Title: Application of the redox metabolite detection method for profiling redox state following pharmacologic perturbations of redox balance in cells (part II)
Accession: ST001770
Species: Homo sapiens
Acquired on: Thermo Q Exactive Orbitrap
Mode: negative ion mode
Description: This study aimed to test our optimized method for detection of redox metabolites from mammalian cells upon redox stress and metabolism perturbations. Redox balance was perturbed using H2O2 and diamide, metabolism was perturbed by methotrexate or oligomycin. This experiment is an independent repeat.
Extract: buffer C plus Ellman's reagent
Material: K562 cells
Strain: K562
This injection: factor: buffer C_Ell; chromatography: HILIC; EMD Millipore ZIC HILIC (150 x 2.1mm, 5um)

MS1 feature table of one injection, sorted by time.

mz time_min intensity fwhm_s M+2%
115.040 9.78 1.6e5 30 -
157.014 9.78 1.5e5 6 -
129.056 9.78 1.5e5 11 -
202.004 9.78 1.5e5 9 -
175.086 9.78 1.4e5 13 -
146.093 9.78 1.2e5 9 -
357.155 9.78 1.2e5 10 -
247.094 9.78 9.9e4 6 -
242.080 9.78 8.7e4 15 -
277.145 9.78 8.5e4 6 -
372.056 9.78 8.2e4 6 -
249.171 9.78 6.8e4 6 -
357.134 9.78 6.2e4 6 -
527.128 9.78 6.0e4 11 -
279.233 9.78 6.0e4 4 -
174.050 9.82 5.1e5 9 -
481.040 9.82 4.0e5 16 -
300.049 9.82 2.7e5 11 -
869.193 9.82 2.5e5 11 -
80.965 9.82 2.2e5 26 -
342.557 9.82 1.4e5 7 -
127.051 9.82 1.1e5 17 -
337.042 9.82 6.1e4 6 -
284.054 9.82 6.0e4 9 -
232.083 9.82 5.5e4 6 -
278.047 9.82 5.5e4 4 -
366.068 9.84 7.2e4 13 -
267.072 9.85 5.7e5 10 -
112.988 9.85 4.1e5 9 -
88.004 9.85 1.4e5 119 -
190.036 9.85 1.2e5 41 -
365.038 9.85 1.1e5 11 -
508.056 9.85 8.3e4 6 -
320.358 9.85 7.5e4 11 -
282.252 9.85 6.1e4 17 -
487.127 9.85 5.7e4 6 -
160.062 9.89 3.7e5 13 -
381.543 9.89 3.0e5 11 -
252.021 9.89 2.1e5 5 -
443.105 9.89 1.8e5 5 -
708.107 9.89 1.7e5 13 -
81.046 9.89 1.7e5 39 -
353.054 9.89 1.5e5 11 -
374.042 9.89 1.5e5 11 -
454.572 9.89 1.3e5 9 -
491.129 9.89 1.3e5 6 -
343.091 9.89 1.2e5 10 -
118.051 9.89 1.2e5 45 -
330.045 9.89 1.1e5 12 -
235.171 9.89 9.6e4 20 -
413.068 9.89 9.4e4 11 -
502.994 9.89 9.4e4 12 -
350.049 9.89 8.7e4 9 -
76.238 9.89 8.6e4 9 -
241.218 9.89 7.9e4 11 -
406.010 9.89 6.5e4 11 -
301.066 9.89 6.3e4 11 -
547.019 9.89 5.7e4 13 -
375.038 9.91 4.4e5 13 -
272.054 9.93 7.1e5 11 -
255.233 9.93 4.6e5 150 -
137.041 9.93 4.2e5 11 -
197.057 9.93 3.9e5 15 -
281.249 9.93 3.5e5 41 -
226.084 9.93 3.3e5 13 -
286.051 9.93 2.9e5 9 -
459.066 9.93 2.7e5 14 -
315.097 9.93 2.5e5 9 -
386.067 9.93 2.4e5 12 -
308.063 9.93 2.3e5 7 -
354.073 9.93 2.2e5 10 -
105.997 9.93 2.2e5 13 -
287.050 9.93 1.9e5 7 -
199.991 9.93 1.6e5 24 -
161.009 9.93 1.6e5 69 -
283.264 9.93 1.5e5 24 -
179.046 9.93 1.5e5 11 -
835.139 9.93 1.4e5 9 -
125.766 9.93 1.3e5 13 -
303.012 9.93 1.2e5 12 -
473.081 9.93 1.1e5 14 -
160.008 9.93 1.1e5 15 -
323.063 9.93 1.1e5 6 -
118.005 9.93 1.1e5 39 -
253.002 9.93 1.1e5 9 -
270.073 9.93 9.6e4 6 -
122.025 9.93 9.3e4 9 -
390.037 9.93 9.2e4 9 -
175.051 9.93 8.1e4 9 -
392.052 9.93 7.9e4 6 -
275.013 9.93 7.8e4 6 -
334.126 9.93 7.2e4 13 -
389.013 9.93 7.0e4 11 -
145.051 9.93 7.0e4 78 -
335.062 9.93 6.5e4 15 -
353.063 9.93 6.0e4 11 -
525.037 9.96 8.7e5 12 9
675.073 9.96 8.5e5 7 13
412.065 9.96 5.1e5 11 -
123.999 9.96 4.3e5 17 -
